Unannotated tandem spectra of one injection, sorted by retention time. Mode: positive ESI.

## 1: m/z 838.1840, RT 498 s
m_z = np.array([654.6134, 655.6193, 778.6064, 779.6070, 838.1823])
i = np.array([67, 10, 100, 33, 27])

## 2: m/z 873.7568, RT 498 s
m_z = np.array([184.0729, 786.5999, 815.6998, 873.7543])
i = np.array([15, 5, 100, 19])

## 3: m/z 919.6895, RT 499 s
m_z = np.array([654.6136, 778.6125, 834.6832, 837.6819, 919.6870])
i = np.array([5, 14, 2, 69, 100])

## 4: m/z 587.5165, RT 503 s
m_z = np.array([59.0633, 71.0857, 102.1305, 133.0863, 181.0817, 264.2654, 265.2690, 413.2702, 475.3109, 527.2452, 552.4805, 552.5068, 570.3939, 587.5177])
i = np.array([17, 2, 2, 2, 4, 8, 7, 3, 2, 5, 1, 9, 5, 100])

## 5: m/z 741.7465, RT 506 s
m_z = np.array([88.1137, 118.1254, 282.2791, 283.2919, 355.1870, 361.2750, 362.2860, 373.2183, 440.3406, 440.3658, 454.3569, 454.3786, 467.3771, 468.3851, 551.5118, 565.5413, 636.6163, 654.6409, 681.5168, 681.5592, 696.6320, 741.7451])
i = np.array([38, 10, 6, 4, 5, 2, 5, 5, 7, 8, 2, 4, 28, 32, 14, 3, 15, 47, 7, 5, 3, 100])

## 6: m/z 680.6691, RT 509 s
m_z = np.array([59.0618, 383.1499, 383.3172, 407.3153, 439.1985, 495.2621, 551.3258, 575.5034, 603.5271, 607.3903, 645.5846, 662.6400, 662.6644, 663.4513, 680.6662])
i = np.array([4, 3, 8, 2, 4, 16, 16, 3, 3, 22, 2, 4, 3, 100, 59])

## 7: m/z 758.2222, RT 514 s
m_z = np.array([147.0652, 184.0732, 207.0316, 221.0844, 267.0005, 281.0512, 295.1037, 326.9651, 341.0177, 355.0693, 400.9878, 415.0377, 429.0894, 503.1073, 741.1867, 758.2211])
i = np.array([2, 2, 1, 3, 1, 17, 1, 1, 8, 5, 1, 5, 9, 12, 1, 100])

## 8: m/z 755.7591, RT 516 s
m_z = np.array([88.1122, 365.1333, 369.3517, 370.3540, 454.3707, 481.3864, 482.3961, 579.5324, 580.5386, 614.5692, 632.6396, 650.6456, 668.6542, 670.6171, 695.5732, 737.6125, 755.7578])
i = np.array([21, 1, 1, 1, 1, 1, 2, 1, 1, 1, 1, 6, 16, 2, 1, 1, 100])

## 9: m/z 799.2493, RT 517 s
m_z = np.array([59.0622, 113.1338, 149.0230, 150.0255, 167.0311, 184.0730, 261.1477, 262.1475, 279.1580, 280.1619, 391.2852, 392.2882, 659.5961, 739.1182, 739.5654, 740.5732, 758.5803, 769.1702, 782.5736, 789.6559, 796.9998, 799.2466])
i = np.array([7, 1, 8, 1, 2, 4, 2, 1, 4, 2, 22, 19, 1, 1, 4, 1, 2, 3, 2, 1, 2, 100])

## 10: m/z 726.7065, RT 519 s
m_z = np.array([59.0625, 88.1126, 89.1154, 357.2013, 369.3521, 371.3484, 453.3539, 621.6312, 639.6364, 650.6601, 658.6005, 668.6556, 708.6800, 709.6266, 724.3298])
i = np.array([27, 100, 6, 6, 4, 4, 4, 4, 6, 7, 4, 15, 4, 4, 6])

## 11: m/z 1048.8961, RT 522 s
m_z = np.array([413.2661, 658.6082, 1031.8250])
i = np.array([12, 100, 2])

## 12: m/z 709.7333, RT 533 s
m_z = np.array([59.0626, 60.0650, 264.2677, 341.2035, 614.6150, 632.6315, 633.6347, 650.6449, 651.6521])
i = np.array([100, 9, 15, 5, 6, 52, 32, 14, 8])

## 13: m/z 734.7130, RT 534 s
m_z = np.array([59.0616, 184.0729, 369.3508, 413.2669, 437.3582, 463.3815, 491.4022, 545.4500, 548.3348, 549.3525, 573.4858, 609.2569, 615.6238, 632.6349, 633.6376, 635.6523, 658.6378, 674.6164, 674.6480, 699.6151, 717.6174, 734.7111])
i = np.array([6, 25, 2, 2, 12, 10, 5, 3, 2, 2, 5, 3, 3, 4, 29, 4, 2, 5, 2, 5, 2, 100])

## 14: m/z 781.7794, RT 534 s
m_z = np.array([102.1288, 132.0742, 132.1378, 146.9812, 184.0725, 223.0456, 476.3368, 550.4703, 576.5087, 597.4866, 598.4850, 664.6477, 672.6241, 682.6790, 699.6168, 722.4788, 728.6060, 744.2667, 746.6209, 752.1434, 764.6395, 781.7706])
i = np.array([4, 3, 96, 4, 13, 5, 3, 7, 4, 3, 22, 4, 3, 9, 6, 41, 11, 4, 47, 3, 7, 100])

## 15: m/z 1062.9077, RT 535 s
m_z = np.array([413.2665, 672.6259, 1045.8635, 1062.8994])
i = np.array([9, 100, 2, 70])

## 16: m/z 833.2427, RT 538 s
m_z = np.array([147.0651, 207.0325, 221.0843, 222.0846, 266.9990, 281.0511, 282.0519, 295.1057, 341.0186, 342.0194, 355.0701, 356.0712, 415.0373, 416.0380, 429.0886, 430.0896, 503.1088, 504.1090, 578.1250, 774.5135, 816.2154, 833.2424])
i = np.array([1, 1, 3, 1, 1, 5, 3, 1, 2, 1, 14, 11, 1, 1, 2, 2, 2, 2, 1, 1, 1, 100])

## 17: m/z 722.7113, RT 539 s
m_z = np.array([59.0618, 264.2679, 305.2469, 365.3215, 369.3524, 370.3524, 371.3582, 383.3304, 397.2706, 425.3765, 581.5404, 646.6469, 664.6588, 686.6740, 687.6227, 704.6898, 705.5013, 705.5836, 722.7112])
i = np.array([10, 1, 1, 1, 2, 1, 1, 1, 1, 1, 1, 3, 1, 1, 2, 4, 2, 1, 100])

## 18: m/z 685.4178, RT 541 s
m_z = np.array([183.1737, 221.0863, 317.2101, 341.0216, 342.0159, 356.0775, 369.3536, 412.3513, 429.0746, 430.0865, 439.3778, 440.3798, 467.4087, 468.4109, 495.4424, 496.4384, 496.4624, 524.4809, 552.5051, 625.2129, 668.4576, 685.4121])
i = np.array([1, 2, 2, 1, 2, 1, 2, 2, 1, 5, 14, 17, 17, 36, 2, 2, 2, 2, 1, 1, 1, 100])

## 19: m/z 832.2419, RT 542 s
m_z = np.array([147.0647, 184.0731, 207.0317, 221.0828, 266.9989, 281.0503, 295.1015, 341.0190, 355.0694, 400.9886, 415.0363, 429.0867, 489.0535, 503.1104, 577.1218, 649.5169, 773.5039, 832.2403])
i = np.array([1, 1, 1, 4, 1, 7, 1, 2, 22, 1, 2, 4, 1, 3, 1, 1, 1, 100])

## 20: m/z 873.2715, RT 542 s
m_z = np.array([59.0632, 184.0735, 185.0806, 786.5901, 786.6214, 804.5637, 855.7499, 873.2630])
i = np.array([5, 9, 1, 4, 1, 1, 1, 100])

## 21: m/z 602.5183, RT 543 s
m_z = np.array([88.1127, 212.1079, 212.1216, 215.1358, 252.2683, 372.2294, 383.3203, 384.3241, 415.2471, 417.2562, 585.4472, 602.5186])
i = np.array([32, 1, 5, 1, 1, 1, 2, 1, 2, 2, 1, 100])

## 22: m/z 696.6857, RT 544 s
m_z = np.array([264.2719, 282.2789, 297.2764, 300.2902, 318.2985, 325.3120, 327.2338, 369.3518, 370.3594, 396.4185, 412.3745, 581.5422, 660.6640, 661.6273, 678.6723, 679.5686, 679.6487, 686.6390, 696.6791])
i = np.array([1, 3, 1, 4, 2, 2, 1, 5, 2, 1, 1, 6, 6, 2, 42, 1, 1, 1, 100])

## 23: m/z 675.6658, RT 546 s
m_z = np.array([360.3523, 640.6287, 658.6402, 675.6666])
i = np.array([24, 100, 3, 13])

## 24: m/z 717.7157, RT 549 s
m_z = np.array([59.0629, 60.0648, 60.0828, 184.0734, 327.1789, 360.3463, 640.6102, 681.6702, 699.5651, 700.6234, 715.3630, 715.4611])
i = np.array([100, 11, 20, 80, 5, 5, 7, 6, 6, 10, 4, 8])

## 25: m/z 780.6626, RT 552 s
m_z = np.array([88.1138, 184.0720, 222.0495, 223.0437, 474.3302, 475.3247, 523.4658, 551.5016, 577.5199, 597.4851, 640.6307, 679.6098, 681.6042, 698.6007, 718.5626, 720.5811, 721.4731, 727.6005, 745.6234, 762.5488, 763.6590, 780.6608])
i = np.array([3, 13, 4, 6, 5, 12, 5, 7, 10, 17, 31, 20, 4, 20, 5, 4, 28, 4, 55, 7, 3, 100])

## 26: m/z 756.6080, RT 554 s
m_z = np.array([100.1121, 337.2420, 360.3535, 397.2938, 416.3083, 636.5380, 696.5864, 756.6082])
i = np.array([1, 22, 1, 2, 2, 2, 38, 100])

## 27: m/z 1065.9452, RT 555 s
m_z = np.array([149.0249, 167.0305, 261.1426, 279.1574, 360.3586, 391.2840, 408.3049, 640.6294, 641.5922, 658.6566, 675.5605, 675.6644, 681.6363, 921.7604, 1048.8646])
i = np.array([9, 3, 3, 4, 4, 100, 3, 65, 2, 2, 2, 35, 3, 4, 2])

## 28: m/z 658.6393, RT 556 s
m_z = np.array([360.3522, 640.6288, 658.6451])
i = np.array([14, 100, 11])

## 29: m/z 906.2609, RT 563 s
m_z = np.array([207.0326, 221.0846, 267.0023, 281.0510, 295.1045, 341.0186, 355.0701, 369.1213, 400.9870, 415.0385, 429.0886, 503.1087, 651.1437, 889.2540, 906.2607])
i = np.array([1, 3, 1, 3, 1, 4, 11, 1, 1, 1, 16, 2, 1, 1, 100])

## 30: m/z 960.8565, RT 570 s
m_z = np.array([88.1125, 599.4959, 623.4907, 625.5191, 647.5039, 649.5186, 651.5432, 663.5095, 673.5317, 873.7131, 925.7866, 925.8209, 942.9086, 943.7426, 943.8171, 960.8503])
i = np.array([6, 1, 1, 1, 1, 12, 1, 1, 1, 1, 1, 1, 1, 4, 1, 100])

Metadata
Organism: Rattus norvegicus
This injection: material: plasma; treatment: untrained control; sex: Male; time: 14 week of age; method: RP LC-QTOF; strain: low capacity runner (LCR)
Data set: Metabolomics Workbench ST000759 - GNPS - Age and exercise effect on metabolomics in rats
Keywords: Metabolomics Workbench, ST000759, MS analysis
